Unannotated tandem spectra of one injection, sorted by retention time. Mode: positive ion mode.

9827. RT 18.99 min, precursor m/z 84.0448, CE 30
84.0455 100
71.9525 2
56.9660 2
56.0503 20
55.0553 13
54.0551 1

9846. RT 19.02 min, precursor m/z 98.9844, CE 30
98.9845 100
83.0862 1
80.9746 1
71.0499 1
70.0657 1
58.0660 1
56.9431 1
55.0552 1

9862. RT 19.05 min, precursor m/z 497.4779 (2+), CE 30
969.2896 4
911.7639 5
855.8057 13
854.8170 31
743.6855 5
742.6925 26
715.6874 6
604.5607 4
603.5469 8
497.4751 7
441.4163 10
388.6758 4
350.8203 4
336.8036 23
330.8101 6
326.8177 4
319.7940 4
318.7924 30
314.8192 4
308.8088 9
275.2274 4
165.6273 3
141.3732 3
141.1471 8
140.1442 100
71.7180 4

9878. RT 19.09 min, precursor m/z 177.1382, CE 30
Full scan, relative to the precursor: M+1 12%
177.1400 100
162.9584 1
149.0233 1
145.9554 1
144.9484 1
135.0988 1
134.0970 27
132.0280 1
119.9753 2
118.9682 1
117.9594 2
116.9526 3
114.9576 1
100.9591 4
90.0182 1
88.0223 1
84.9605 4

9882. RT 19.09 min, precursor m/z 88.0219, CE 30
72.9988 13
70.0657 100
56.9431 3
56.0502 5

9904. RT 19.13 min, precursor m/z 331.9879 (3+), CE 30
742.6934 5
741.6946 4
716.6908 9
715.6733 19
604.5626 7
603.5499 19
464.4171 4
428.4129 5
427.9161 13
372.3485 5
371.8506 9
299.2770 8
281.2655 4
141.1473 9
140.1441 100
135.0832 4
131.0884 4
117.0737 8
98.9846 4
93.0377 4

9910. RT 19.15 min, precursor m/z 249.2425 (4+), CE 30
603.5469 7
602.5637 5
577.5440 5
576.5464 13
490.4366 3
465.4254 6
464.4167 22
358.8454 9
358.3424 13
351.3007 3
302.7788 4
302.2791 10
285.6112 3
221.9994 6
220.9055 6
204.1370 58
203.9908 4
193.1239 3
174.9009 5
161.0967 10
141.1471 8
140.1440 100
104.9634 4
95.0854 4
84.9605 3
84.0813 4
83.0862 3
70.6551 7

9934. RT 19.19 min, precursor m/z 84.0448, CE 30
84.0447 100
71.9525 1
56.9656 1
56.0503 22
55.0552 9

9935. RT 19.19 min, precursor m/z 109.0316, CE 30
81.0707 58
80.0503 32
79.0543 33
67.0553 100

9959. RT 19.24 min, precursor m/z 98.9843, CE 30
98.9845 100
71.0499 1
70.0657 1
56.9431 1
55.0552 1

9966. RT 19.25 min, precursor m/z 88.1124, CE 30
72.9989 10
70.0657 100
56.9431 3
56.0502 4

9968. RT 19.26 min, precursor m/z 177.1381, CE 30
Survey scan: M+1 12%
177.1379 100
163.9658 1
149.0229 2
145.9669 1
144.9483 1
135.0992 1
134.9634 1
134.0970 27
132.0284 1
119.9752 3
118.9671 2
117.9593 3
116.9527 4
114.9562 1
100.9593 4
90.0176 2
88.0224 2
84.9606 4

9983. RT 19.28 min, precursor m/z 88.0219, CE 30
72.9988 11
70.0657 100
69.0707 3
56.0504 5

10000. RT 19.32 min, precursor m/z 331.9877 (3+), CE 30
742.6915 5
741.6965 4
716.6898 9
715.6731 18
604.5626 8
603.5486 20
464.4196 5
428.4124 9
427.9153 12
372.3462 5
371.8507 10
300.2796 4
299.2765 20
281.2661 9
147.0838 6
141.1473 8
140.1441 100
135.0833 9
133.0679 4
131.0882 9
119.0521 4
117.0738 17
98.9844 7
97.1020 4
95.0159 7
93.0367 7
77.0058 6
75.0266 6

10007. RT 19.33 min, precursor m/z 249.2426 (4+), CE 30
936.2427 5
774.1555 4
603.5469 7
576.5449 17
551.2906 4
465.4254 11
464.4182 23
358.8454 7
358.3423 28
325.2822 4
302.2801 19
285.6112 4
245.7219 5
234.9882 4
230.8915 4
220.9055 7
204.1372 44
203.9881 5
202.9310 12
175.1864 5
174.9009 6
161.0967 13
150.0674 5
141.1471 9
140.1440 100
104.9634 13
84.9605 5
70.3564 9

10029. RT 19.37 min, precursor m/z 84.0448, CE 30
84.0447 100
71.9525 2
56.9656 1
56.0503 23
55.0552 6

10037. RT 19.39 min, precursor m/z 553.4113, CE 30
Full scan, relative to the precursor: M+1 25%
393.2286 15
337.1662 21
323.1505 13
309.1385 17
261.0616 35
253.2443 10
247.0461 25
243.0514 28
233.0326 24
229.0361 20
220.9958 13
219.0146 100
218.0224 11
215.0218 23
205.0004 22
201.0058 88
90.0629 10
55.0130 10
52.0408 9

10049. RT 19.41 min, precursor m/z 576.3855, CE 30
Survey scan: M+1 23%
473.2655 19
456.2679 16
455.2619 100
429.2283 18
419.4381 18
399.2052 57
285.2225 15
277.0553 22
239.0021 19
221.2328 13
220.9927 49
164.9300 22
137.0736 14
109.9592 14

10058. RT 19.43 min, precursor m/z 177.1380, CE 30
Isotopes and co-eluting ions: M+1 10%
177.1379 100
163.9641 2
162.9589 1
159.0130 1
149.0232 3
145.9536 2
144.9487 1
135.0997 1
134.9631 3
134.0970 27
132.0285 2
131.0360 2
130.0327 1
128.9509 1
119.9752 5
118.9673 3
117.9595 5
116.9516 8
115.9644 1
114.9563 2
113.9641 1
101.9644 1
100.9584 5
90.0178 3
89.0254 1
88.0223 5
84.9605 5
59.0498 1

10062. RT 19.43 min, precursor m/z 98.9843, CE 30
98.9845 100
83.0862 1
80.9746 1
71.0499 1
70.0657 1
55.0552 1

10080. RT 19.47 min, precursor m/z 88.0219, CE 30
72.9988 12
70.0657 100
56.0502 3

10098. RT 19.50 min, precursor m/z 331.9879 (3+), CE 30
716.6775 8
715.6735 20
604.5601 8
603.5491 20
428.4131 8
427.9162 13
371.8514 11
300.2808 12
299.2767 46
281.2665 23
149.0993 11
147.0838 18
145.1039 10
140.1440 100
135.0833 16
133.0676 16
131.0894 23
119.0530 11
117.0737 45
115.0581 9
113.0786 9
109.0321 10
98.9845 13
97.0473 10
95.0168 20
93.0374 18
77.0057 18
75.0271 13

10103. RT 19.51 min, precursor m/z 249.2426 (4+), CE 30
893.0223 8
861.7970 8
576.5449 15
465.4158 10
464.4175 26
358.3430 24
302.2798 13
266.2010 7
221.9461 10
220.9055 18
204.1369 40
202.9310 24
192.9102 16
176.1204 8
174.9009 14
161.0967 23
145.9670 13
140.1440 100
126.9903 7
125.2614 7
104.9634 14
85.7669 6
84.9605 11
81.0707 7
71.4521 18

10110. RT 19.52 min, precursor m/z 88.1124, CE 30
72.9989 12
72.0452 4
70.0657 100
68.0504 3
56.0503 5

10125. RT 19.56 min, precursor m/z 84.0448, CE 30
84.0447 100
71.9525 1
56.9660 1
56.0503 19
55.0552 3

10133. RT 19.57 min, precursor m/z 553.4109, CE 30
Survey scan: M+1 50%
455.8891 8
421.2609 7
379.2152 9
360.3653 7
351.1821 9
343.8947 8
337.1662 7
275.0801 8
268.3019 7
261.0656 24
247.0497 17
243.0502 29
233.0326 12
229.0361 14
220.9958 7
219.0180 76
215.0218 19
206.9800 8
205.0004 18
202.9859 10
201.0061 100
200.0100 8
186.9916 10
76.0671 7

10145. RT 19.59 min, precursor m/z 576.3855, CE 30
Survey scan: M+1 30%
495.3561 10
473.2753 18
456.2679 21
455.2632 100
417.2146 12
399.1994 59
367.8440 9
277.0553 11
275.9607 10
259.0450 9
239.0021 19
220.9927 27
164.9300 15

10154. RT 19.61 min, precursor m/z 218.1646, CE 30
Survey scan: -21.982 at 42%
218.1659 100
175.1223 18
174.1116 3
173.0812 5
155.0694 6
141.0009 9
113.9641 4
104.9634 4
57.0709 3
53.0394 4

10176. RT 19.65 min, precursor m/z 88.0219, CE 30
72.9987 11
70.0657 100
56.0502 5

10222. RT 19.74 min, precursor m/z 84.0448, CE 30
84.0447 100
71.9525 2
56.9656 1
56.0503 21
55.0553 5

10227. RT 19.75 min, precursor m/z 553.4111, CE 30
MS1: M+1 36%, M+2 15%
457.2864 9
379.2152 11
353.2006 9
351.1821 8
337.1662 8
323.1505 8
281.1056 10
275.0801 9
261.0620 31
247.0497 16
243.0509 34
233.0326 14
229.0361 15
220.9958 12
219.0175 68
215.0218 13
205.0004 14
202.9859 9
201.0062 100
186.9892 8
70.8838 21

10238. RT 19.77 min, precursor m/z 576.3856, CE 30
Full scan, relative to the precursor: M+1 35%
473.2753 22
456.2679 13
455.2631 100
435.0646 10
417.2146 19
400.2057 12
399.1987 55
338.9821 10
277.0553 15
239.0021 21
220.9916 49
164.9300 17
146.0356 9

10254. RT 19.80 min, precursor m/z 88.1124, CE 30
72.9989 11
70.0657 100
56.0502 5

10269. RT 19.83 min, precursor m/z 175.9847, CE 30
161.9692 8
161.0090 29
143.9588 6
133.9749 3
132.9672 12
131.0364 5
130.0327 89
117.9801 26
116.9718 12
115.9643 15
114.9561 31
113.9644 5
98.9601 5
88.0222 100
74.9386 4

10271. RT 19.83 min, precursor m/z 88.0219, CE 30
72.9988 11
70.0657 100
56.0502 5

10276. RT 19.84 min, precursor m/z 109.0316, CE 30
81.0707 46
79.0550 20
67.0552 100
62.9903 14

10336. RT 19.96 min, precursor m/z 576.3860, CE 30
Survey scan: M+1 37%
473.2753 24
455.2625 100
417.2146 21
399.1977 68
277.0553 17
259.0450 17
239.0021 39
223.0668 13
220.9927 35
206.8163 11
202.9831 18
182.9407 11
164.9300 16
119.0176 10

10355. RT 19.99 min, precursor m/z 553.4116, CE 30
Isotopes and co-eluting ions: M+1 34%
389.9946 10
365.2019 11
351.1821 13
337.1662 13
323.1505 15
261.0616 25
247.0461 20
244.0500 9
243.0514 24
241.0370 10
220.9958 16
219.0149 75
218.0224 11
215.0218 20
205.0004 22
201.0065 100
200.0100 9
186.9892 12
157.9308 9
137.1330 9
135.0312 8
134.1545 10
121.0683 9
115.1350 8
82.9499 9

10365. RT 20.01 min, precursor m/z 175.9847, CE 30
161.9688 6
161.0091 27
143.9588 4
132.9672 11
131.0357 6
130.0326 87
117.9801 25
116.9718 12
115.9644 16
114.9560 29
113.9643 4
89.0255 4
88.0222 100
74.9386 4
72.9379 3

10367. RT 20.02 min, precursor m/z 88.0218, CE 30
72.9988 11
70.0657 100
56.0503 5

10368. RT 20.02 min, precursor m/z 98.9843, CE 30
98.9845 100
83.0862 1
81.0707 2
71.0499 4
56.0503 1

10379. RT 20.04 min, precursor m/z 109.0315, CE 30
81.0707 37
79.0550 15
71.8929 23
67.0553 100

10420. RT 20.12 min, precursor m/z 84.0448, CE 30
84.0447 100
71.9525 2
56.9656 1
56.0503 17
55.0552 4

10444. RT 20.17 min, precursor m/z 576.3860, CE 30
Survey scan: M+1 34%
532.7315 16
473.2753 30
456.2679 25
455.2629 100
417.2146 43
399.1977 62
277.0553 25
239.0021 24
220.9927 48
183.1286 16
164.9300 18
143.0574 14
137.1269 14
103.0322 15
77.1020 14
73.9401 15
71.9693 15

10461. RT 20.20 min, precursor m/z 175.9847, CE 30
161.9694 8
161.0091 23
143.9591 4
133.9747 3
132.9672 10
131.0362 5
130.0327 88
118.9634 3
117.9801 20
116.9719 10
115.9644 15
114.9561 26
89.0255 3
88.0222 100
74.9385 4

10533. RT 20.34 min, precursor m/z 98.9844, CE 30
98.9845 100
81.0707 3
71.8970 1
71.0501 6
70.0662 1
63.0530 1
55.0552 2

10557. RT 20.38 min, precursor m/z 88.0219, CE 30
72.9988 10
70.0657 100
56.0503 5

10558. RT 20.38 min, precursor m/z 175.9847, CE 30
161.9688 5
161.0092 19
143.9588 3
132.9672 9
131.0361 4
130.0327 86
117.9801 19
116.9717 8
115.9643 12
114.9572 20
89.0256 4
88.0222 100

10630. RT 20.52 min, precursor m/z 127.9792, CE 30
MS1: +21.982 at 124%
113.9641 44
83.0862 100
82.0657 77
55.0552 42
51.9473 26

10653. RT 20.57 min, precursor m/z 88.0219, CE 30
72.9989 8
70.0657 100
56.0503 4

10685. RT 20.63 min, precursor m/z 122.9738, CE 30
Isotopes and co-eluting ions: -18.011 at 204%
96.0450 43
95.0494 45
90.9038 100
81.0707 41
80.0503 53
79.0550 32
67.0552 25

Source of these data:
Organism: Homo sapiens
MS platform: Agilent 6545 QTOF
This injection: genotype: control (empty vector); material: breast cancer cells; strain: MDA-MB-231; extract: 80% methanol; chromatography: Reversed phase; Agilent InfityLab Poroshell 120 SB-C18 (100 x 2.1mm, 2.7um)
Project: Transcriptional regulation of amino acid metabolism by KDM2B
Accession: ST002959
